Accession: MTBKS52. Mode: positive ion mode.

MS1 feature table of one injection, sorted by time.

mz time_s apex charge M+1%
462.424 910 8.1e0 - -
512.514 911 3.9e1 - -
114.018 911 3.3e1 - -
454.444 911 1.3e1 - -
183.961 911 9.4e0 - -
676.681 911 2.9e1 - -
286.911 911 2.3e1 - -
485.292 911 1.8e1 - -
109.520 911 1.1e1 - -
172.987 911 1.0e1 - -
639.130 911 9.4e0 - -
399.310 911 7.9e0 - -
523.513 912 2.4e1 - -
568.599 912 2.3e1 - -
637.661 912 1.3e1 - -
436.365 912 1.0e1 - -
599.503 912 7.1e0 - -
550.541 912 4.6e1 - -
536.527 912 3.7e1 - -
526.532 912 3.3e1 - -
510.513 912 3.2e1 - -
579.553 912 2.7e1 - -
538.535 913 4.6e1 - -
650.660 913 2.4e1 - -
594.586 913 3.9e1 - -
534.501 913 3.7e1 - -
453.783 913 3.4e1 - -
596.600 913 2.7e1 - -
498.498 913 2.5e1 - -
623.637 913 2.2e1 - -
676.672 913 2.2e1 - -
137.967 913 1.9e1 - -
207.021 913 1.8e1 - -
313.904 913 1.7e1 - -
182.191 913 1.7e1 - -
302.982 913 1.4e1 - -
239.239 913 1.0e1 - -
408.367 913 9.1e0 - -
505.251 914 2.1e1 - -
183.964 914 1.7e1 - -
167.988 914 1.6e1 - -
245.881 914 5.2e1 - -
541.202 914 3.9e1 - -
540.547 914 3.6e1 - -
563.536 914 3.1e1 - -
690.690 914 1.8e1 - -
185.991 914 1.5e1 - -
500.514 914 1.2e1 - -
580.589 915 3.5e1 - -
338.345 915 3.0e1 - -
100.958 915 2.6e1 - -
113.517 915 1.8e1 - -
527.524 915 1.6e1 - -
101.508 915 5.4e1 - -
284.915 915 5.3e1 - -
576.558 915 3.6e1 - -
582.601 915 3.4e1 - -
652.660 915 2.4e1 - -
518.475 915 2.3e1 - -
674.661 915 2.3e1 - -
647.619 915 2.0e1 - -
595.607 915 1.8e1 - -
561.513 915 1.8e1 - -
452.403 915 1.2e1 - -
508.494 916 4.6e1 - -
602.567 916 3.5e1 - -
302.979 916 1.5e1 - -
224.987 916 1.0e1 - -
520.495 916 3.5e1 - -
646.625 916 3.3e1 - -
660.647 916 3.1e1 - -
480.457 916 3.0e1 - -
532.484 916 2.8e1 - -
470.466 916 2.6e1 - -
484.479 916 2.5e1 - -
525.527 916 2.0e1 - -
110.942 916 1.1e1 - -
634.629 917 4.1e1 - -
494.465 917 3.3e1 - -
633.614 917 2.2e1 - -
101.965 917 2.0e1 - -
589.540 917 1.7e1 - -
645.627 917 1.6e1 - -
631.601 917 1.3e1 - -
401.283 917 1.2e1 - -
643.597 917 1.2e1 - -
676.686 917 2.0e1 - -
541.559 917 1.9e1 - -
513.530 917 1.5e1 - -
445.306 917 1.1e1 - -
705.692 917 1.0e1 - -
507.485 917 1.0e1 - -
552.547 918 5.0e1 1 46
562.541 918 4.2e1 - -
602.559 918 3.5e1 - -
508.481 918 3.4e1 - -
575.521 918 2.3e1 - -
100.962 918 2.2e1 - -
533.491 918 1.3e1 - -
114.517 918 9.1e0 - -
